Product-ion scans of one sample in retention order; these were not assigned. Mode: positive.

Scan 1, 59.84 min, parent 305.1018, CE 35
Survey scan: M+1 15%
   peak_mz         RA
---------------------
  203.0562        100

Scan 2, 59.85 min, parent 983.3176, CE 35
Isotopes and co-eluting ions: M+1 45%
   peak_mz         RA
---------------------
  313.1035          6
  332.0697          5
  367.2952          3
  433.1451          7
  519.1029        100
  539.1948          4
  571.4260          6
  589.3918          6
  721.3810          4
  733.4159          5
  735.3029         40
  815.0784         11
  853.2584          4
  864.7339          4
  868.4991          5
  890.4901          5
  895.3140          4
  912.9321          4
  919.4071          5
  946.9404          5
  964.2498         12
  965.2267         12

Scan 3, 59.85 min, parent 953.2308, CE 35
   peak_mz         RA
---------------------
  271.1140         47
  433.2773         37
  434.2924         27
  507.4980         19
  570.7090         29
  573.1183         17
  596.8555         18
  616.1122         13
  656.4351         17
  690.2422         20
  715.5313         21
  759.6248         18
  785.3547         15
  795.1573         15
  796.3912         51
  818.5765         22
  831.2578         14
  834.6351         20
  879.8768         16
  908.7853         27
  934.4634        100
  935.1572         14

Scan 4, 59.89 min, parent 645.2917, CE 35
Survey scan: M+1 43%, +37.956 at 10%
   peak_mz         RA
---------------------
  448.2948          3
  490.2412          4
  522.2938          8
  595.3981          3
  613.2845        100

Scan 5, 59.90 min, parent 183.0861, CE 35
   peak_mz         RA
---------------------
   68.9878          4
   98.9403          3
  111.0481          3
  129.0532         10
  141.8772          9
  146.9774         60
  164.9969        100

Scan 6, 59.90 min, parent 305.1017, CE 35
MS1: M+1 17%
   peak_mz         RA
---------------------
  202.9875        100

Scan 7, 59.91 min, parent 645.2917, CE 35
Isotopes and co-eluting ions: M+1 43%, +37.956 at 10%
   peak_mz         RA
---------------------
  399.1943          2
  448.2277          2
  490.2529          4
  522.2483          8
  523.3146          3
  595.2612          3
  613.2739        100
  614.2944         35

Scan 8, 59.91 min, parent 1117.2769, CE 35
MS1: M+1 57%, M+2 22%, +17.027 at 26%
   peak_mz         RA
---------------------
  429.6839         36
  457.9770         39
  467.2248         14
  519.1644         14
  599.4055         19
  617.3176         49
  828.2866         14
  911.3931         47
  925.4406         40
  936.8063         52
  954.7303         39
  969.3999         56
  972.6515         33
  980.7710         28
  983.8815         41
 1018.3979         21
 1039.4456         22
 1068.5627         32
 1080.6519         16
 1084.3682         58
 1098.4373        100
 1099.5317         30

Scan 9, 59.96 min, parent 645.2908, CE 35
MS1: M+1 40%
   peak_mz         RA
---------------------
  448.2798          3
  490.2798          5
  522.2490          9
  595.3591          3
  613.3628        100

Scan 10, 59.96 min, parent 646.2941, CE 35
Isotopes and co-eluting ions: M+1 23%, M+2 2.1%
   peak_mz         RA
---------------------
  448.2170          2
  490.2562          4
  522.2185          7
  523.3061          3
  595.3109          2
  613.2838        100
  614.3066         33

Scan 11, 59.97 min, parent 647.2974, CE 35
   peak_mz         RA
---------------------
  449.2495          2
  491.3163          4
  523.2735          7
  596.3533          3
  614.2596        100
  615.3696         20

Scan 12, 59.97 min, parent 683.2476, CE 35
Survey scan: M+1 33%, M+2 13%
   peak_mz         RA
---------------------
  651.2944        100

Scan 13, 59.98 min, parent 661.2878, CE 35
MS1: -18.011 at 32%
   peak_mz         RA
---------------------
  299.0654          5
  303.1847          5
  325.1357          6
  343.0439          3
  357.0618          3
  464.1089          3
  476.3836          4
  496.3207         18
  506.3422          3
  508.3173         21
  522.2511          4
  526.3010          4
  538.2584         12
  539.2939          3
  540.2177          3
  584.7775          5
  585.4769          7
  611.1646         17
  617.3951          6
  629.2131        100
  642.2776          6
  643.3522         43

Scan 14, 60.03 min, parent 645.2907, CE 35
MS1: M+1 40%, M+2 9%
   peak_mz         RA
---------------------
  448.2354          3
  490.2855          5
  522.3022          8
  595.3080          4
  613.2971        100

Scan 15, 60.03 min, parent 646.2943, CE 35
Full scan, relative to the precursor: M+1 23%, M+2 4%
   peak_mz         RA
---------------------
  299.2339          2
  448.2385          3
  490.2491          5
  522.2378          7
  595.3040          3
  613.3134        100
  614.2892         34

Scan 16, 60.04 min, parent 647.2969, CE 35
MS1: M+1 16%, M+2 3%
   peak_mz         RA
---------------------
  491.2665          3
  523.2759          6
  596.3225          2
  614.2881        100
  615.3631         20

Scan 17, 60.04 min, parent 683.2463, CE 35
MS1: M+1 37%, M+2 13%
   peak_mz         RA
---------------------
  651.2950        100

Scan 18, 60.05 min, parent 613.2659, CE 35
   peak_mz         RA
---------------------
  285.2053          4
  311.1235          5
  337.2173          4
  430.2564          7
  448.2303        100
  449.2889         29
  450.3733          7
  460.2260         50
  476.2241         31
  477.1591         43
  478.3762          9
  490.2375         37
  567.3621         10
  571.2859          2
  577.3531          2
  585.3143          4
  595.3116         67

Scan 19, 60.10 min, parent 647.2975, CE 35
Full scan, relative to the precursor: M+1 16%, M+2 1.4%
   peak_mz         RA
---------------------
  491.3213          3
  522.3633          3
  523.2686          6
  596.2554          3
  613.6475          8
  614.3442        100
  615.3572         23

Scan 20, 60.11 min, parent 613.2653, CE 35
   peak_mz         RA
---------------------
  285.2680          3
  311.1451          6
  337.1783          3
  430.2777          9
  442.2687          2
  448.2262        100
  449.2811         32
  450.3052          9
  460.2367         57
  476.2604         32
  477.1320         44
  478.2416          9
  490.2574         32
  567.3535          7
  571.2673          2
  577.4058          3
  585.3268          4
  595.3179         62

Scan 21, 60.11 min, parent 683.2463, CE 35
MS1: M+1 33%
   peak_mz         RA
---------------------
  651.3173        100

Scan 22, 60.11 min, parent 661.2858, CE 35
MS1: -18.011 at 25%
   peak_mz         RA
---------------------
  271.1719          2
  299.2482          2
  325.1817          6
  357.1723          4
  464.2516          5
  476.3029          3
  496.2857         14
  506.2667          7
  508.3600         17
  522.4115          6
  524.3269          3
  538.1688         61
  540.3915          2
  585.3495          9
  611.3533         15
  629.3395        100
  642.6617          8
  643.3703         30

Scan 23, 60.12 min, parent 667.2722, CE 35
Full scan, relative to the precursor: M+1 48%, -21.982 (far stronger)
   peak_mz         RA
---------------------
  635.3731        100

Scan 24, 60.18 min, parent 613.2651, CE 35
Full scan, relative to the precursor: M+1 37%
   peak_mz         RA
---------------------
  285.1582          3
  311.1810          4
  325.1923          2
  337.2308          4
  430.2922          7
  442.2345          2
  448.2061        100
  449.2480         25
  450.2876          7
  460.2290         53
  476.4114         33
  477.2225         35
  478.2886          8
  490.3121         37
  567.3217          7
  571.2231          2
  585.2350          5
  595.2985         57

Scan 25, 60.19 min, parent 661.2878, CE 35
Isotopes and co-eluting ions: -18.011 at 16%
   peak_mz         RA
---------------------
  273.1783          2
  303.3342          4
  325.2383          8
  357.1078          7
  359.2191          2
  464.2711         10
  476.2181          3
  494.1977          2
  496.2599         14
  506.1038          6
  508.2369         22
  522.1487          6
  526.2979          6
  538.2628         88
  585.2186          8
  593.4347          2
  611.3549         22
  628.5939          5
  629.3807        100
  643.2260         40

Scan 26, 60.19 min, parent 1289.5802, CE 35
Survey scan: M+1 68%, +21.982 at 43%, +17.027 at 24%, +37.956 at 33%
   peak_mz         RA
---------------------
 1119.8320         69
 1127.5430         65
 1227.5049         86
 1245.3077        100
 1273.8184         71

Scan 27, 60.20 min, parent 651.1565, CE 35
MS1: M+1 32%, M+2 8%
   peak_mz         RA
---------------------
  271.0712        100
  403.1353          3
  433.0643          5
  475.2433          3
  519.1674         59
  565.1896          4
  607.2487          3
  618.2028          2

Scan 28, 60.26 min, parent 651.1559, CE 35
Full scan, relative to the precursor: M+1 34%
   peak_mz         RA
---------------------
  271.0540        100
  433.2356          5
  475.1464          3
  519.1467         61
  565.2676          6

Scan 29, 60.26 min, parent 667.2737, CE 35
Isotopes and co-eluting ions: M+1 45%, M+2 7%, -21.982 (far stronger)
   peak_mz         RA
---------------------
  635.3254        100

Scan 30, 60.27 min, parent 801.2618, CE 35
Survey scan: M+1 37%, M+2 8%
   peak_mz         RA
---------------------
  286.2267          8
  301.0941        100
  403.3469          5
  421.2483          2
  633.3514          3
  651.1280         11
  669.3176          4
  681.4925          2
  702.6777          2
  743.0812          3
  756.5807          3
  765.9517          2
  782.3986          7
  783.2925         18
  787.7802          2

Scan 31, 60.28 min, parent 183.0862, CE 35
   peak_mz         RA
---------------------
   69.0401          4
   99.0088          3
  110.9828          2
  129.0402         11
  141.9681         10
  146.9600         65
  164.9599        100

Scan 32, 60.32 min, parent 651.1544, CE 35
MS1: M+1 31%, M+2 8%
   peak_mz         RA
---------------------
  271.1108        100
  403.2407          3
  433.1813          6
  475.1459          4
  519.1686         65
  565.1164          5

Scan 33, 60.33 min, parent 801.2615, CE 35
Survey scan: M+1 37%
   peak_mz         RA
---------------------
  286.0796          5
  301.1051        100
  403.3651          7
  421.3865          2
  651.2334          9
  769.2864          3
  782.0376          3
  783.2076         23

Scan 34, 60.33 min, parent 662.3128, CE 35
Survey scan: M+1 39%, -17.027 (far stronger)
   peak_mz         RA
---------------------
  271.1019          2
  274.1691          2
  289.1888          3
  305.1538          6
  331.2117          5
  387.1566         12
  412.8375          3
  458.2585          6
  496.2413          2
  509.2618          3
  515.2949         11
  533.2513        100
  538.1829          4
  539.2607          7
  562.3220          3
  586.4084          3
  587.3782         28
  612.3647          3
  629.2707         15
  630.2896         16
  643.3588          4
  644.3868         11

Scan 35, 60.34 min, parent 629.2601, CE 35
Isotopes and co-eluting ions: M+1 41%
   peak_mz         RA
---------------------
  299.1617          5
  585.2753        100
  610.6494          7
  611.2874         37

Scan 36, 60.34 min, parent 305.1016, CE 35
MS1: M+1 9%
   peak_mz         RA
---------------------
  203.0237        100

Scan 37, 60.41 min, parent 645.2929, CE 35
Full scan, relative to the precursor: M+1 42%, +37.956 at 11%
   peak_mz         RA
---------------------
  448.1985          3
  490.3282          4
  522.2517          7
  595.2784          3
  601.2266          3
  613.3126        100

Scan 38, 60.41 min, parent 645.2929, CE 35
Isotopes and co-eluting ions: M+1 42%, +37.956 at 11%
   peak_mz         RA
---------------------
  448.1996          2
  490.2763          4
  522.2272          7
  523.2206          3
  595.2767          3
  601.2700          2
  613.2890        100
  614.2888         33

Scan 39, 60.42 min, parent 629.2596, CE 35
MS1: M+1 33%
   peak_mz         RA
---------------------
  299.2018          6
  584.6020          9
  585.3513        100
  610.6602          5
  611.3952         45

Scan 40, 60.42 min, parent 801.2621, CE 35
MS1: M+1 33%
   peak_mz         RA
---------------------
  286.1207          7
  301.1153        100
  403.1656          4
  420.9776          4
  623.6029          3
  650.8957          4
  651.6205          3
  669.1317          3
  782.5035          9
  783.3692         11

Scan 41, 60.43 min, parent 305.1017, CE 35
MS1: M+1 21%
   peak_mz         RA
---------------------
  203.0185        100

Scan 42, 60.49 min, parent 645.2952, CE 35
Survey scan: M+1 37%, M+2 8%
   peak_mz         RA
---------------------
  448.3118          3
  490.3286          4
  522.1730          7
  595.4117          3
  601.2444          5
  613.2971        100
  627.3403          4

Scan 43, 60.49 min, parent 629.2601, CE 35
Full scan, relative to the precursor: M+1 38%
   peak_mz         RA
---------------------
  299.2336          5
  585.2490        100
  610.6847         12
  611.3416         45

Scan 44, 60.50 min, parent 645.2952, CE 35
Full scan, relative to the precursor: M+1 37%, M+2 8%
   peak_mz         RA
---------------------
  299.1785          2
  448.2064          3
  490.2373          4
  522.2468          8
  523.2237          3
  595.3815          2
  601.3118          4
  613.3167        100
  614.3172         32
  627.3463          4

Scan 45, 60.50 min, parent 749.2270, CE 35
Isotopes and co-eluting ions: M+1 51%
   peak_mz         RA
---------------------
  271.1846        100
  433.2795          3
  475.1431          5
  501.2827          6
  519.1791         48
  663.1609          9
  730.8380          3

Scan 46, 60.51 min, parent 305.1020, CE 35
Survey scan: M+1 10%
   peak_mz         RA
---------------------
  203.0279        100

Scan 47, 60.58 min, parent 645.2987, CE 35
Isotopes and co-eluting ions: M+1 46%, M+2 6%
   peak_mz         RA
---------------------
  448.2280          3
  490.2403          4
  522.2603          8
  595.2814          4
  601.3826          6
  613.2802        100
  627.3589          5

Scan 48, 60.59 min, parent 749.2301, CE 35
   peak_mz         RA
---------------------
  271.0713        100
  313.1142          3
  433.0763          4
  475.3140          4
  483.2386          3
  501.3369          5
  519.2498         53
  663.1242          5
  731.2076          5

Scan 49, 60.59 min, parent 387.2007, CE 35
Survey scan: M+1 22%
   peak_mz         RA
---------------------
  165.1457          6
  183.1064          6
  204.9392          8
  207.2376          7
  231.0030          9
  249.0475         12
  255.1338          8
  256.9448          6
  271.1501          8
  293.0415         10
  296.7523         11
  305.0719          6
  311.2205          9
  327.3416          9
  337.2461          8
  341.3948         15
  343.1808         11
  351.3844         45
  355.1819         19
  359.2132         14
  369.2709        100
  375.4421         12

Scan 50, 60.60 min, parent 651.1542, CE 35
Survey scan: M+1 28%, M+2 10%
   peak_mz         RA
---------------------
  271.1121        100
  272.0929         14
  403.1410          2
  433.1144          5
  475.0860          3
  519.1410         64
  520.2274         15
  565.1016          6

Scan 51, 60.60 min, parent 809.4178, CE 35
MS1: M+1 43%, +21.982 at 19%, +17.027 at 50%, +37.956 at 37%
   peak_mz         RA
---------------------
  443.4725         13
  465.3656         11
  520.2321         34
  521.2867         27
  523.0327         26
  541.4175         20
  570.7238         15
  599.2913         14
  629.8544         17
  633.4346         11
  675.4882         30
  687.2507         20
  688.6664         12
  704.5529         12
  727.6402         15
  744.0485         18
  750.2291         14
  765.1833         80
  773.6256         15
  777.3405         22
  791.3043        100
  799.7108         19

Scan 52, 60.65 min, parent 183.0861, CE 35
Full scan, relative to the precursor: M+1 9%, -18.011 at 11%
   peak_mz         RA
---------------------
   68.9006          3
   98.9399          4
  111.0273          3
  129.0401         11
  141.9105          8
  146.9810         60
  164.9722        100

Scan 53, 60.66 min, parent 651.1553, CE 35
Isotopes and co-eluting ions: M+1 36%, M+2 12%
   peak_mz         RA
---------------------
  271.1240        100
  272.0869         12
  403.2794          2
  433.1201          5
  475.1708          3
  519.1632         60
  520.2226         12
  565.1490          6
  633.2568          2

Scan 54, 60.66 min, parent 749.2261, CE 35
   peak_mz         RA
---------------------
  271.1087        100
  433.1077          6
  475.1307          2
  501.2069          5
  519.2065         62
  663.2067          8
  704.5059          2
  705.3211          3
  730.4058          4
  731.5147          2

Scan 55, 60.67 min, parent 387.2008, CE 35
   peak_mz         RA
---------------------
  123.1452          7
  223.0621         11
  231.2328          9
  249.0218         15
  253.1287          8
  265.0924         10
  269.0555          8
  311.3697          9
  314.8516         10
  318.1389          8
  321.2070          7
  327.1998         10
  331.1478          7
  341.2417         10
  342.3247         10
  343.4083         17
  351.3011         26
  352.0822          7
  356.9566         11
  359.3102         18
  369.2473        100
  370.0448          7

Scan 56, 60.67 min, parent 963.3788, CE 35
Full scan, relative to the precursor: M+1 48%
   peak_mz         RA
---------------------
  301.0086         85
  519.1289         26
  549.1362         74
  573.4098         20
  651.6491         32
  695.2237         42
  713.4745         26
  743.8708         71
  782.2923         25
  793.1106         33
  820.7974         33
  834.3067         47
  844.4799         21
  847.3256         27
  880.8599         34
  882.9233         33
  905.7784         38
  918.2840         46
  927.3936         28
  944.5922        100
  945.6309         31
  950.1290         24

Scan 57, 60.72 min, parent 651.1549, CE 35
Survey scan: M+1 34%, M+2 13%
   peak_mz         RA
---------------------
  271.0876        100
  403.2493          2
  433.1055          5
  475.2006          2
  519.1265         55
  565.1002          6
  633.3145          2

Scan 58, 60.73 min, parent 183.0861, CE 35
   peak_mz         RA
---------------------
   69.0044          4
   99.0166          3
  111.0313          3
  128.9721         11
  141.8882         10
  146.9816         65
  165.0229        100

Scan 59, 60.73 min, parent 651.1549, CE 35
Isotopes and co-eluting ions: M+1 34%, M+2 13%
   peak_mz         RA
---------------------
  271.0878        100
  272.1625         14
  403.1909          2
  433.1685          4
  475.2073          3
  519.1589         64
  520.1313         16
  565.1242          6
  633.2545          2

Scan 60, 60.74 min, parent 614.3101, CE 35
   peak_mz         RA
---------------------
  311.1964          7
  431.6943         19
  433.3776          6
  448.2677         18
  449.2698         13
  477.1665         17
  485.5244          7
  512.3045          9
  522.3635          7
  524.0809          7
  568.2189          6
  569.2874         67
  570.4304         89
  573.2716          7
  578.2711          6
  582.3147         11
  583.2239         10
  586.6861          7
  591.3162          7
  595.4838         73
  596.3562        100
  599.0816         18

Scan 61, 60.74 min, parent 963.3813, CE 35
   peak_mz         RA
---------------------
  271.0215         26
  301.0533         75
  498.4174         34
  519.3472         86
  549.2911         68
  585.2053         32
  651.4797         33
  697.3582         96
  700.5352         46
  715.6061         72
  721.5010         80
  731.5169         32
  781.6878         29
  789.1310         25
  828.5269         26
  836.6087         52
  880.7357         38
  898.7522         35
  899.7404         47
  917.8116         50
  944.5771        100
  945.4831         85

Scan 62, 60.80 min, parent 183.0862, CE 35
   peak_mz         RA
---------------------
   69.0282          4
   98.9989          2
  111.0010          4
  129.0232         11
  141.9029         12
  146.9811         62
  164.9638        100

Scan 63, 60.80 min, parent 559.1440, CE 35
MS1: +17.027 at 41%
   peak_mz         RA
---------------------
  274.9936         14
  296.8500          8
  377.3190          9
  396.3864         18
  423.2230         11
  424.4716          9
  432.1204         29
  468.9409         10
  474.8735         12
  478.2587         29
  499.2438         16
  506.1318         13
  515.4153         24
  522.4055         13
  523.1423         15
  527.7310         10
  529.4085         10
  531.4301         20
  540.2105         73
  541.2342        100
  548.9018         16
  549.9760         18

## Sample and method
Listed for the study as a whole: Petroselinum crispum, blank sample
Mass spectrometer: LTQ-FT (Thermo Fisher Scientific)
Run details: organism: Petroselinum crispum; treatment: cultivation shelf grown; tissue: shoot
Study: LC-MS analysis of parsley
